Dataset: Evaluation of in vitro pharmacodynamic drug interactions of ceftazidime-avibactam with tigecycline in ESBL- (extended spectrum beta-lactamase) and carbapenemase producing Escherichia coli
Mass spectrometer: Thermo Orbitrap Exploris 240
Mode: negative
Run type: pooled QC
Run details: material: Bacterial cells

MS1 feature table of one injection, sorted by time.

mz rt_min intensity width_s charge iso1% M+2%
272.883 14.10 4.2e5 11 - - -
273.883 14.10 8.8e4 11 - - -
402.012 14.11 8.6e5 7 1 11 2
61.018 14.12 1.9e6 3 - - -
83.025 14.12 5.7e5 7 - - -
106.041 14.12 2.8e5 3 - - -
116.929 14.13 4.9e5 15 - - -
210.932 14.13 2.3e5 12 - - -
275.089 14.13 1.6e5 8 1 14 -
61.018 14.14 1.9e6 4 - - -
313.931 14.14 2.8e5 10 - - -
286.912 14.14 2.1e5 10 - - -
288.909 14.14 9.1e4 9 - - -
121.030 14.17 1.2e5 11 - - -
83.025 14.19 4.8e5 3 - - -
156.991 14.19 3.5e5 20 - - -
604.070 14.19 2.4e5 5 1 17 -
620.053 14.21 2.9e5 6 1 20 6
179.038 14.23 2.2e5 77 - - -
179.129 14.24 9.3e4 13 1 13 -
172.958 14.25 6.1e5 11 - - -
255.108 14.25 9.1e4 14 - - -
61.018 14.26 2.1e6 12 - - -
89.025 14.26 3.9e5 37 - - -
261.128 14.26 3.7e5 16 - - -
162.098 14.26 1.8e5 9 - - -
136.100 14.27 7.2e5 9 - - -
131.083 14.27 2.2e5 9 1 7 -
575.365 14.27 1.2e5 7 - - -
375.219 14.27 1.1e5 9 - - -
569.345 14.27 1.0e5 7 - - -
353.237 14.27 9.3e4 7 - - -
133.014 14.28 2.2e6 18 - - -
178.121 14.28 5.7e5 9 - - -
73.030 14.28 4.4e5 5 - - -
359.257 14.28 2.0e5 7 - - -
180.122 14.28 1.8e5 8 - - -
539.389 14.28 1.7e5 6 - - -
533.368 14.28 1.4e5 6 - - -
277.102 14.28 1.1e5 15 - - -
742.068 14.29 5.7e5 6 1 28 7
381.239 14.29 2.5e5 9 - - -
160.083 14.29 1.0e5 12 - - -
395.234 14.29 1.0e5 8 - - -
83.025 14.31 7.0e5 7 - - -
106.041 14.31 5.5e5 2 - - -
65.015 14.31 4.4e5 9 - - -
141.017 14.33 1.8e6 9 - - -
172.958 14.35 6.3e5 6 - - -
237.083 14.37 1.1e5 18 - - -
96.970 14.38 2.4e5 170 - - -
61.018 14.39 1.9e6 3 - - -
141.017 14.41 1.8e6 3 - - -
83.025 14.43 6.5e5 10 - - -
146.966 14.43 5.5e5 22 - - -
106.041 14.43 5.1e5 3 - - -
184.986 14.43 4.1e5 65 - - -
91.030 14.43 1.3e5 154 - - -
156.991 14.47 3.3e5 16 - - -
155.002 14.48 7.5e5 122 - - -
73.030 14.48 4.5e5 16 - - -
444.057 14.48 1.2e5 21 - - -
141.017 14.49 1.9e6 17 - - -
83.025 14.54 5.7e5 3 - - -
78.959 14.54 3.8e5 4 - - -
106.041 14.55 4.7e5 3 1 5 -
61.018 14.56 1.8e6 3 - - -
611.145 14.56 2.2e5 8 1 20 11
134.895 14.57 4.4e5 16 - - -
305.069 14.57 2.7e5 7 2 24 -
136.892 14.57 1.4e5 16 - - -
192.912 14.57 1.2e5 11 - - -
166.975 14.58 8.8e5 6 1 3 -
78.959 14.58 6.4e5 4 - - -
191.020 14.58 4.7e5 5 1 9 -
195.906 14.58 3.7e5 11 1 10 -
205.036 14.58 2.0e5 6 - - -
244.953 14.58 1.5e5 4 - - -
783.219 14.58 1.1e5 6 2 60 -
228.052 14.59 2.8e5 8 - - -
246.062 14.60 6.5e5 8 1 10 -
83.025 14.60 5.9e5 7 - - -
442.018 14.60 5.5e5 9 1 11 2
115.004 14.60 1.3e5 61 - - -
482.962 14.61 2.2e5 11 1 9 4
60.017 14.63 2.4e6 2 - - -
61.018 14.67 2.0e6 6 - - -
146.966 14.67 7.1e5 4 - - -
236.096 14.67 1.1e5 9 - - -
249.096 14.67 1.0e5 10 - - -
160.083 14.67 1.0e5 10 - - -
172.958 14.68 7.6e5 32 - - -
325.084 14.68 2.3e5 8 1 13 10
150.115 14.68 2.1e5 8 - - -
227.102 14.68 1.6e5 11 1 10 -
319.064 14.68 1.1e5 8 - - -
233.122 14.69 3.1e5 11 - - -
146.966 14.70 7.4e5 8 - - -
209.077 14.70 9.4e4 11 - - -
61.018 14.72 1.8e6 3 - - -
73.030 14.72 4.7e5 31 - - -
141.017 14.75 1.8e6 3 - - -
106.041 14.76 3.2e5 9 - - -
65.015 14.78 2.6e5 9 1 5 -
83.025 14.79 5.4e5 12 - - -
141.017 14.81 1.7e6 5 - - -
630.104 14.81 9.1e4 5 2 55 -
579.027 14.83 8.5e5 6 1 17 5
402.996 14.83 2.4e5 6 1 13 -
289.010 14.83 1.7e5 5 2 22 -
601.009 14.83 1.3e5 7 1 20 -
61.018 14.86 1.8e6 2 - - -
65.015 14.93 2.2e5 7 - - -
146.966 14.96 5.0e5 6 - - -
83.025 14.97 4.9e5 8 - - -
61.018 15.00 1.9e6 5 - - -
194.906 15.00 1.5e6 23 - - -
60.017 15.02 2.4e6 3 - - -
314.931 15.02 9.9e4 47 - - -
313.931 15.03 3.0e5 24 - - -
141.017 15.05 1.7e6 2 - - -
156.991 15.05 3.4e5 6 - - -
763.696 15.06 1.8e5 6 2 53 -
355.979 15.06 1.0e5 31 - - -
61.018 15.08 1.9e6 3 - - -
83.025 15.08 7.2e5 7 - - -
65.015 15.08 4.0e5 6 - - -
106.041 15.08 3.9e5 4 - - -
235.954 15.08 2.5e5 225 - - -
141.017 15.09 1.8e6 3 - - -
66.241 15.10 9.3e4 3 - - -
194.906 15.11 2.2e6 7 - - -
61.018 15.11 2.1e6 3 - - -
66.186 15.11 3.0e5 4 - - -
65.015 15.12 2.7e5 6 - - -
644.610 15.12 9.0e4 9 1 31 -
155.002 15.13 8.0e5 34 - - -
116.929 15.13 5.4e5 31 - - -
628.636 15.14 1.5e5 8 2 50 -
141.017 15.15 1.8e6 7 - - -
606.655 15.15 1.0e6 9 2 48 -
134.895 15.15 5.2e5 16 - - -
191.020 15.15 5.0e5 5 1 7 -
614.641 15.15 5.0e5 8 2 52 -
66.186 15.15 4.1e5 4 - - -
205.036 15.15 3.8e5 5 1 7 -
306.077 15.15 2.1e5 7 1 15 -
636.623 15.15 1.9e5 10 2 51 -
66.241 15.15 1.8e5 4 - - -
236.988 15.15 9.8e4 4 - - -
173.004 15.15 9.1e4 191 - - -
61.018 15.16 2.0e6 7 - - -
617.646 15.16 3.3e5 9 2 53 -
625.632 15.16 3.0e5 10 2 53 -
136.892 15.16 1.4e5 22 - - -
158.939 15.16 1.3e5 74 - - -
106.041 15.17 4.7e5 2 - - -
133.992 15.17 1.2e5 15 - - -
61.989 15.18 1.3e5 4 - - -
73.030 15.19 4.7e5 12 - - -
844.723 15.20 4.5e5 7 2 65 -
119.017 15.20 2.5e5 11 1 7 -
94.981 15.20 1.1e5 169 - - -
763.696 15.23 9.5e4 7 2 67 -
146.966 15.27 3.8e5 14 - - -
156.991 15.27 3.4e5 6 - - -
141.017 15.28 1.7e6 3 - - -
106.041 15.28 8.1e5 3 1 6 -
83.025 15.28 7.5e5 14 - - -
65.015 15.28 4.4e5 8 - - -
179.038 15.28 1.7e5 4 - - -
61.018 15.30 1.9e6 4 - - -
61.018 15.32 1.9e6 2 - - -
61.018 15.33 1.8e6 3 - - -
141.017 15.34 1.7e6 12 - - -
61.018 15.38 2.0e6 5 - - -
73.030 15.43 4.9e5 15 - - -
860.220 15.43 1.7e5 7 2 69 -
160.893 15.44 1.3e5 13 - - -
61.018 15.45 1.9e6 5 - - -
438.585 15.45 7.7e5 9 2 32 -
162.894 15.45 2.1e5 12 - - -
239.872 15.45 9.7e4 15 - - -
83.025 15.47 6.2e5 8 - - -
106.041 15.47 4.9e5 6 - - -
240.871 15.47 2.8e5 13 - - -
234.872 15.47 1.7e5 13 - - -
237.871 15.47 1.7e5 12 - - -
236.871 15.47 1.1e5 14 - - -
238.870 15.48 1.9e5 14 - - -
242.873 15.48 1.2e5 12 - - -
159.894 15.48 1.2e5 10 - - -
156.895 15.48 1.1e5 12 - - -
155.002 15.49 8.0e5 17 - - -
60.017 15.51 2.3e6 3 - - -
194.906 15.51 1.9e6 20 - - -
560.145 15.51 1.0e5 7 2 50 -
83.025 15.52 6.9e5 4 - - -
106.041 15.52 4.2e5 3 - - -
65.015 15.52 3.7e5 18 - - -
